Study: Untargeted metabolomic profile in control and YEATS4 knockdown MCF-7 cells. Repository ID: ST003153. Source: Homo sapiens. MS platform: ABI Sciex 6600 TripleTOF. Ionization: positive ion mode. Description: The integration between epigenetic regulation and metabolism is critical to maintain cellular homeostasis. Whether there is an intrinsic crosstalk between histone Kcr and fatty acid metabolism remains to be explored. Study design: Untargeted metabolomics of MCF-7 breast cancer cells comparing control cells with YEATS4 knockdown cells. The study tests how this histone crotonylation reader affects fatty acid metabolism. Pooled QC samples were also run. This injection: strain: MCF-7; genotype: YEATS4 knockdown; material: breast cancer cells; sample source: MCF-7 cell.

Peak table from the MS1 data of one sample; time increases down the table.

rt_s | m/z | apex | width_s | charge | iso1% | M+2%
207 | 323.003 | 2.1e3 | 27 | - | - | -
207 | 397.198 | 1.8e3 | 3 | - | - | -
208 | 332.177 | 1.8e3 | 6 | 1 | 18 | -
209 | 442.136 | 5.1e3 | 4 | 1 | 17 | -
209 | 214.962 | 4.9e3 | 24 | 1 | 8 | -
209 | 243.143 | 3.3e3 | 4 | 1 | 16 | -
209 | 129.106 | 3.3e3 | 6 | - | - | -
209 | 314.104 | 2.5e3 | 4 | - | - | -
210 | 250.034 | 9.2e3 | 4 | - | - | -
210 | 110.037 | 4.4e3 | 4 | - | - | -
210 | 627.211 | 3.1e3 | 2 | - | - | -
210 | 303.118 | 3.0e3 | 4 | 1 | 15 | -
211 | 296.161 | 3.2e3 | 4 | 1 | 18 | -
212 | 124.028 | 1.0e4 | 8 | - | - | -
212 | 125.029 | 1.9e3 | 9 | - | - | -
212 | 398.992 | 1.8e3 | 23 | 1 | 29 | -
212 | 197.135 | 1.7e3 | 5 | - | - | -
212 | 298.002 | 1.6e3 | 24 | - | - | -
212 | 146.031 | 7.9e3 | 4 | - | - | -
212 | 258.180 | 5.7e3 | 4 | 1 | 17 | -
212 | 157.022 | 4.8e3 | 33 | - | - | -
212 | 102.971 | 2.1e3 | 29 | - | - | -
212 | 141.044 | 1.7e3 | 32 | - | - | -
212 | 753.481 | 1.6e3 | 4 | 1 | 33 | -
213 | 240.996 | 7.5e3 | 27 | 1 | 20 | -
213 | 134.030 | 5.9e3 | 4 | - | - | -
213 | 188.135 | 5.8e3 | 4 | 1 | 10 | -
213 | 142.127 | 4.9e3 | 4 | - | - | -
213 | 88.023 | 2.8e3 | 6 | - | - | -
214 | 524.320 | 8.8e3 | 11 | 1 | 29 | -
214 | 160.080 | 7.5e3 | 4 | 1 | 17 | -
214 | 177.108 | 1.7e3 | 5 | - | - | -
215 | 223.116 | 3.3e3 | 3 | - | - | -
216 | 237.132 | 4.1e3 | 3 | - | - | -
216 | 166.092 | 2.2e3 | 4 | - | - | -
216 | 385.289 | 2.1e3 | 4 | 1 | 28 | -
216 | 645.330 | 1.6e3 | 4 | - | - | -
217 | 266.100 | 1.2e4 | 9 | 1 | 15 | -
217 | 241.008 | 8.8e3 | 13 | - | - | -
217 | 235.102 | 7.8e3 | 6 | 1 | 10 | -
